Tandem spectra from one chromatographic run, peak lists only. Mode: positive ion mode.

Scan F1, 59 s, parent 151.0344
top [>60%]: 110.0089
high [25-60%]: 66.0190,68.9816

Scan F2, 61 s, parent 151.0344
top [>60%]: 110.0089
high [25-60%]: 66.0190,68.9817
low [<5%]: 82.0140,90.0548

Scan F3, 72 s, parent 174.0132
top [>60%]: 174.0144
mid [5-25%]: 133.0018

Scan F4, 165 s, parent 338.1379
top [>60%]: 84.9598
mid [5-25%]: 150.9816,151.9891,251.1065
low [<5%]: 40.9695,69.0699,81.9598,82.9805,128.0638,138.0220,146.0958,165.0337,166.0196,170.0114,179.0981,189.0501,191.0047,194.0358,208.0521,220.8623,236.0831,252.1074

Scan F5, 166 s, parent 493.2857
top [>60%]: 281.1350
high [25-60%]: 493.2870
mid [5-25%]: 282.1357,447.2811
low [<5%]: 86.0951,107.0106,109.0762,138.0273,158.0923,167.0308,207.0691,235.1290,237.1435,253.1349,262.0371,364.1653,367.1724,402.0504,407.1874,448.2825,452.2071,475.0063

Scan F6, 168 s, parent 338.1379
top [>60%]: 251.1065,297.1122
high [25-60%]: 84.9599
mid [5-25%]: 232.1331,233.8581,250.9619,269.1169
low [<5%]: 72.0806,95.0483,135.0667,180.0361,186.1590,207.1124,212.9786,213.1586,265.0166,274.0334,274.1401,288.1581,297.2221,298.1182,306.0637

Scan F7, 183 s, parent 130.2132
top [>60%]: 41.0385
high [25-60%]: 43.0537
low [<5%]: 55.0540,57.0698

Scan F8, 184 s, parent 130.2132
top [>60%]: 41.0385
high [25-60%]: 43.0536
low [<5%]: 55.0540,57.0696

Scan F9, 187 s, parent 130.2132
top [>60%]: 41.0383
high [25-60%]: 43.0536
low [<5%]: 55.0539,57.0695

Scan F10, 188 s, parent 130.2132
top [>60%]: 57.0698
high [25-60%]: 43.0538,71.0857
mid [5-25%]: 41.0382

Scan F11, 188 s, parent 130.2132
top [>60%]: 41.0383
high [25-60%]: 43.0535
low [<5%]: 55.0539,57.0696

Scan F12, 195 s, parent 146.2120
top [>60%]: 57.0701,71.0859
high [25-60%]: 43.0540
low [<5%]: 41.0385

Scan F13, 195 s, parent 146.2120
top [>60%]: 41.0385,43.0538
low [<5%]: 55.0543,57.0698

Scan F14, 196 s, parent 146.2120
top [>60%]: 41.0383,43.0536
mid [5-25%]: 55.0539,57.0697

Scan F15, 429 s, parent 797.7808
top [>60%]: 402.3727
mid [5-25%]: 396.4193,403.3760,797.7873

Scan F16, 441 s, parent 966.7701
top [>60%]: 966.7729
mid [5-25%]: 119.0848,681.4705
low [<5%]: 186.2201,413.3269,438.4272,547.3871,561.3793,681.2279,681.9121,682.0470,682.4801,685.0651,960.8332,961.1981,961.9911,962.0876

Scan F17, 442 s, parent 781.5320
top [>60%]: 101.0709
mid [5-25%]: 59.0602,60.0442
low [<5%]: 119.0853

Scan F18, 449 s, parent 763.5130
top [>60%]: 101.0708
high [25-60%]: 59.0599
mid [5-25%]: 60.0442
low [<5%]: 42.0335

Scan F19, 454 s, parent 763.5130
top [>60%]: 101.0709
mid [5-25%]: 59.0602,60.0438
low [<5%]: 102.0691

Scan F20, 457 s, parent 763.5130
top [>60%]: 101.0707
high [25-60%]: 59.0601
mid [5-25%]: 60.0441
low [<5%]: 42.0327

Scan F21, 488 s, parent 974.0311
top [>60%]: 974.0328
high [25-60%]: 480.5126,494.5287
mid [5-25%]: 494.5650
low [<5%]: 383.4024,402.3500,465.5176,468.3784,481.0359,481.5150,483.1987,493.5167,493.5705,494.4465,494.8046,495.3615,495.5617,500.7761,875.6478,968.4754

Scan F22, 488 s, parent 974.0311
top [>60%]: 480.5133,494.5276
mid [5-25%]: 481.5155,495.5311,974.0353
low [<5%]: 465.5176,477.8879,479.4984,480.8009,492.5501,494.6871,494.8631,554.4807

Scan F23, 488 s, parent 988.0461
top [>60%]: 988.0496
high [25-60%]: 480.5124,508.5419
mid [5-25%]: 494.5287,494.5603
low [<5%]: 391.3322,462.5024,479.5439,481.0139,481.5135,506.0414,507.5197,509.5485,510.1551,829.1849,982.1296,985.4359

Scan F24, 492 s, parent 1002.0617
top [>60%]: 494.5309,508.5442
mid [5-25%]: 1002.0646
low [<5%]: 43.0529,256.2619,491.4696,492.5502,493.5482,493.8554,495.5307,495.5696,495.8155,505.8320,509.0318,509.2424,509.5533,522.5558

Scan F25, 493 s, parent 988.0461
top [>60%]: 988.0490
high [25-60%]: 480.5126,508.5418
low [<5%]: 478.7270,480.7490,481.0131,481.5213,492.5450,493.5626,494.5287,494.5587,508.9301,688.4996,828.4388

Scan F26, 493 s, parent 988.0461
top [>60%]: 480.5127,508.5453
mid [5-25%]: 481.5193,494.5273,509.5530,988.0421
low [<5%]: 478.5227,480.4677,481.3697,481.8634,492.5502,493.5479,494.5619,496.5392,505.1945,508.1507,509.3044,509.6053

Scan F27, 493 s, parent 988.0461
top [>60%]: 480.5134,508.5442
mid [5-25%]: 57.0701,481.5117,494.5244,509.5462
low [<5%]: 111.1139,257.2619,284.2928,480.8007,481.1953,481.4610,492.5502,496.7549,505.9716,509.2732,509.8349,590.4225

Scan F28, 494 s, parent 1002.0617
top [>60%]: 494.5290,508.5443
high [25-60%]: 494.5623
mid [5-25%]: 492.5486,493.4370,493.5522,495.5354,509.5466
low [<5%]: 101.0696,270.2745,492.9495,494.4378,494.7780,494.9927,495.0466,495.2006,495.2385,498.3279,508.7979,631.4559

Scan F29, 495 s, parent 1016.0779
top [>60%]: 1016.0829
high [25-60%]: 508.5450
low [<5%]: 509.5491

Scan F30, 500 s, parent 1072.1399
top [>60%]: 564.6078
high [25-60%]: 284.2939,508.5450
mid [5-25%]: 565.6138
low [<5%]: 71.0839,285.2962,312.3273,509.5393,509.7343,522.5564,522.5958,562.5846,564.5236,565.1779,565.2601,565.5483

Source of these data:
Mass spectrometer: 6540 Q-TOF LC/MS
Sample: run type: blank
Study: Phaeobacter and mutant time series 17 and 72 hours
